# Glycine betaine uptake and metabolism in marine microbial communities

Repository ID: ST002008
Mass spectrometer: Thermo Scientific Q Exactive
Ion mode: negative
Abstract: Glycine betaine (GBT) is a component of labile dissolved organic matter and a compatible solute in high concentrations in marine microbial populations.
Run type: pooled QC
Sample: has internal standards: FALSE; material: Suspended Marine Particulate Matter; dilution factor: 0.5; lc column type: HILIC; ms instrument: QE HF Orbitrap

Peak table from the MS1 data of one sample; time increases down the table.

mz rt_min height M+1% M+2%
60.9565 21.10 3.4e5 - -
63.9995 21.10 1.6e5 - -
76.9868 21.10 1.6e5 - -
61.9981 21.12 2.0e5 - -
227.9857 21.13 2.2e5 - -
123.0189 21.15 1.5e5 - -
205.0727 21.15 1.4e5 - -
123.9010 21.15 1.0e5 - -
198.0780 21.17 2.1e5 - -
406.8582 21.17 1.7e5 - -
105.9348 21.17 1.2e5 - -
328.8793 21.18 1.5e5 - -
353.8767 21.20 1.8e5 - -
304.9205 21.20 1.5e5 - -
448.8437 21.21 1.5e5 - -
321.9010 21.21 1.3e5 - -
309.8934 21.21 1.1e5 - -
108.0555 21.21 9.7e4 - -
325.8921 21.23 1.9e5 - -
112.9981 21.23 1.8e5 - -
301.9048 21.23 1.5e5 - -
138.0187 21.23 1.2e5 - -
280.8980 21.24 1.8e5 - -
289.8974 21.24 1.4e5 - -
157.0115 21.24 1.3e5 - -
398.8701 21.26 1.6e5 - -
291.8956 21.26 1.4e5 - -
288.8870 21.26 1.3e5 - -
337.9066 21.28 1.9e5 - -
61.0104 21.28 1.4e5 - -
156.9423 21.31 5.5e5 - -
94.0036 21.31 1.2e5 - -
129.0547 21.31 9.3e4 - -
222.9147 21.32 2.2e5 - -
342.8792 21.32 2.0e5 - -
162.9593 21.34 5.3e5 - -
180.9574 21.34 4.8e5 - -
144.9746 21.34 3.7e5 - -
201.0777 21.34 1.8e5 - -
193.0726 21.34 1.6e5 - -
362.8756 21.34 1.5e5 - -
178.0616 21.34 1.4e5 - -
133.0591 21.34 1.2e5 - -
188.9388 21.35 2.8e5 - -
400.8685 21.35 2.0e5 - -
356.8851 21.35 1.9e5 - -
150.0300 21.35 1.3e5 - -
171.1383 21.35 1.2e5 - -
344.8776 21.35 1.2e5 - -
89.0232 21.35 8.1e4 - -
157.0512 21.37 5.4e5 - -
158.0075 21.37 4.4e5 - -
312.9021 21.37 2.9e5 - -
129.0912 21.37 1.3e5 - -
61.0359 21.38 3.4e5 - -
365.8840 21.38 1.3e5 - -
210.0784 21.38 8.8e4 - -
250.9207 21.40 2.7e5 - -
294.9039 21.40 2.1e5 - -
112.9845 21.40 1.5e5 - -
166.9567 21.42 4.4e5 - -
60.9570 21.42 2.5e5 - -
303.9030 21.42 2.4e5 - -
336.8892 21.42 2.2e5 - -
345.8880 21.42 1.7e5 - -
228.9317 21.45 5.2e5 - -
61.0051 21.45 2.2e5 - -
122.9665 21.46 5.2e5 - -
334.8966 21.46 2.1e5 - -
418.8666 21.46 1.7e5 - -
239.9233 21.46 1.6e5 - -
61.0042 21.48 2.6e5 - -
227.9878 21.48 1.7e5 - -
352.8946 21.49 2.0e5 - -
333.8805 21.49 1.9e5 - -
202.0731 21.52 4.8e5 - -
180.0772 21.52 4.1e5 - -
216.0888 21.52 2.5e5 - -
146.0715 21.52 2.3e5 - -
73.0283 21.52 2.2e5 - -
228.0890 21.52 2.2e5 - -
198.0412 21.52 1.7e5 - -
184.0622 21.52 1.7e5 - -
160.0620 21.54 2.3e5 - -
